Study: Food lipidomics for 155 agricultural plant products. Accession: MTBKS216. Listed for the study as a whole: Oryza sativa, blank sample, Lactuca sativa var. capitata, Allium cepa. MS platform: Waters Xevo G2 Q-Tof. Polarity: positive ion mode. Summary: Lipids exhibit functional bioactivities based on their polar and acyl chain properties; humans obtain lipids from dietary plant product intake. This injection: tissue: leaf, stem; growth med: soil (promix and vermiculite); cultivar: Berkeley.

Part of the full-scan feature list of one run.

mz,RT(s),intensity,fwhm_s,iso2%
338.334,460,3.6e2,11,-
147.922,460,3.2e2,7,-
764.625,461,1.1e3,10,-
591.561,461,5.1e2,6,-
1056.305,461,4.6e2,8,-
968.806,461,4.4e2,6,-
889.562,461,4.0e2,8,-
697.485,461,3.8e2,9,-
1010.843,462,1.4e3,9,-
923.805,462,1.3e3,8,-
1011.860,462,1.2e3,7,-
938.769,462,1.1e3,8,-
973.804,462,5.3e2,7,-
924.788,462,5.3e2,10,-
923.761,462,5.1e2,10,-
1010.812,464,8.3e2,10,-
943.825,464,7.9e2,6,-
1024.844,464,7.5e2,8,-
830.724,464,7.2e2,13,-
591.572,464,5.8e2,12,-
171.137,464,3.5e2,7,-
539.440,465,5.9e2,5,-
169.133,465,5.8e2,18,-
836.601,465,4.4e2,4,-
695.473,465,3.3e2,8,-
147.927,466,4.1e2,9,-
719.478,466,3.2e2,12,-
818.720,467,9.2e2,7,-
1052.863,467,6.2e2,8,-
1023.894,467,4.9e2,13,-
756.552,467,4.4e2,11,-
759.563,467,4.3e2,14,-
690.507,468,9.6e2,7,-
882.755,468,9.3e2,11,-
893.542,468,6.6e2,9,-
599.498,468,6.1e2,9,-
591.582,468,5.5e2,20,-
921.752,468,4.9e2,8,-
534.425,468,4.0e2,10,-
207.155,468,3.5e2,9,-
930.812,469,1.4e3,10,-
1036.883,469,1.2e3,13,-
259.244,469,9.3e2,5,-
781.667,469,9.1e2,7,-
891.041,469,7.9e2,5,-
688.489,469,6.1e2,27,-
768.767,469,4.9e2,6,-
773.609,469,4.8e2,7,-
908.552,469,4.5e2,13,-
191.107,469,4.1e2,7,-
747.607,469,3.4e2,12,-
766.449,472,8.2e2,6,-
767.782,472,6.5e2,7,-
531.427,472,5.7e2,7,-
899.539,472,3.5e2,11,-
714.498,473,9.3e2,8,-
794.664,473,7.4e2,13,-
1011.842,473,3.4e2,9,-
1022.885,475,5.4e2,17,-
745.602,475,4.4e2,6,-
806.521,475,4.0e2,15,-
956.830,476,9.4e2,13,58
794.715,476,9.1e2,16,-
1137.929,476,8.8e2,6,-
884.769,476,7.4e2,11,-
1027.856,476,5.8e2,6,-
782.563,476,4.3e2,17,-
961.635,476,3.3e2,5,-
746.588,476,3.2e2,5,-
1012.862,478,1.2e3,10,-
894.554,478,9.1e2,8,-
987.849,478,6.1e2,7,-
890.035,478,5.4e2,9,-
950.772,478,3.7e2,5,-
832.737,478,8.8e2,7,-
910.775,478,8.1e2,7,-
829.698,478,7.9e2,9,-
949.787,478,6.3e2,6,-
169.137,478,6.1e2,17,-
170.131,479,8.4e2,23,-
690.501,479,7.8e2,7,-
984.836,479,7.5e2,3,-
830.705,479,7.2e2,5,-
397.384,479,4.6e2,7,-
860.773,479,3.1e2,8,-
575.497,480,5.2e2,20,-
634.649,482,9.9e2,5,-
617.629,482,7.9e2,5,-
954.804,482,5.8e2,10,-
713.493,482,4.8e2,8,-
908.521,482,3.1e2,4,-
588.577,483,1.2e3,4,-
1130.304,483,6.7e2,4,-
899.554,483,4.3e2,6,-
887.553,483,4.1e2,6,-
887.575,483,3.6e2,4,-
938.814,484,1.2e3,3,-
782.711,484,8.7e2,5,-
944.833,484,8.2e2,1,-
830.693,484,6.4e2,5,-
695.468,484,5.9e2,3,-
884.752,484,5.8e2,3,-
1129.318,484,4.4e2,6,-
897.545,484,4.3e2,4,-
645.613,484,3.3e2,4,-
756.553,484,4.4e2,1,-
966.869,484,3.1e2,3,-
780.665,485,7.7e2,1,-
715.515,485,3.9e2,3,-
963.809,485,3.7e2,4,-
404.780,485,3.0e2,2,-
391.284,485,1.5e3,17,-
699.642,485,6.8e2,4,-
688.481,485,6.1e2,2,-
898.557,485,5.3e2,5,-
780.544,485,3.4e2,3,-
151.121,485,3.0e2,2,-
874.772,485,5.7e2,1,-
768.647,485,4.3e2,3,-
608.633,485,3.6e2,2,-
171.145,485,3.1e2,2,-
538.433,486,7.7e2,3,-
888.074,486,6.7e2,3,-
957.838,486,5.9e2,2,-
964.833,486,5.1e2,4,-
887.782,486,5.0e2,2,-
1038.844,486,4.9e2,3,-
716.517,486,4.0e2,15,-
821.769,486,3.3e2,3,-
821.736,486,1.1e3,2,-
1037.877,486,6.2e2,4,-
1070.345,486,3.4e2,2,-
771.530,486,4.9e2,7,-
587.595,486,4.5e2,2,-
808.543,486,1.0e3,4,15
659.617,486,7.8e2,2,-
829.710,486,5.3e2,3,-
956.827,486,5.3e2,3,-
1068.339,486,4.1e2,1,-
889.797,486,4.0e2,2,-
183.147,486,4.0e2,2,-
780.563,486,3.6e2,2,-
809.536,486,3.3e2,2,-
708.663,487,3.3e2,1,-
893.539,487,1.0e3,5,-
688.494,487,4.6e2,4,-
779.539,487,3.2e2,2,-
870.760,487,5.8e2,2,-
809.737,487,4.8e2,8,-
334.261,487,4.8e2,3,-
772.524,487,4.7e2,1,-
860.762,487,3.6e2,2,-
823.751,487,3.1e2,3,-
427.378,487,3.0e2,1,-
772.697,487,5.5e2,2,-
796.721,487,3.9e2,3,-
890.558,488,8.6e2,1,-
912.800,488,5.0e2,1,-
404.779,488,4.9e2,2,-
756.558,488,4.4e2,2,-
774.528,488,3.6e2,3,-
147.932,488,1.0e3,5,-
773.515,488,8.8e2,3,-
782.569,488,7.0e2,3,-
170.132,488,6.0e2,3,-
702.616,488,5.8e2,2,-
534.421,488,4.4e2,2,-
810.749,488,2.9e2,3,-
149.932,488,1.1e3,3,-
538.454,488,7.7e2,3,-
758.546,488,6.3e2,2,-
910.782,488,5.0e2,3,-
925.822,488,2.9e2,2,-
712.487,488,1.2e3,9,-
772.685,488,5.6e2,2,-
702.637,488,3.3e2,2,-
871.760,488,3.2e2,2,-
794.714,489,8.7e2,3,-
190.959,489,7.4e2,7,-
891.063,489,7.3e2,2,-
885.569,489,4.5e2,3,-
279.160,489,4.4e2,9,-
994.866,489,3.2e2,4,-
759.561,489,3.2e2,5,-
890.042,489,1.2e3,6,-
873.586,489,8.4e2,8,-
926.803,489,5.1e2,2,-
911.784,489,4.8e2,1,-
691.506,489,4.6e2,5,-
956.853,489,3.8e2,3,-
848.761,489,1.4e3,9,-
893.546,489,7.8e2,3,-
766.658,489,7.4e2,5,-
712.505,489,6.6e2,6,-
170.126,489,6.5e2,3,-
750.386,489,6.4e2,3,-
925.784,489,3.9e2,3,-
959.850,489,3.0e2,4,-
888.790,490,1.0e3,6,-
784.552,490,4.9e2,2,-
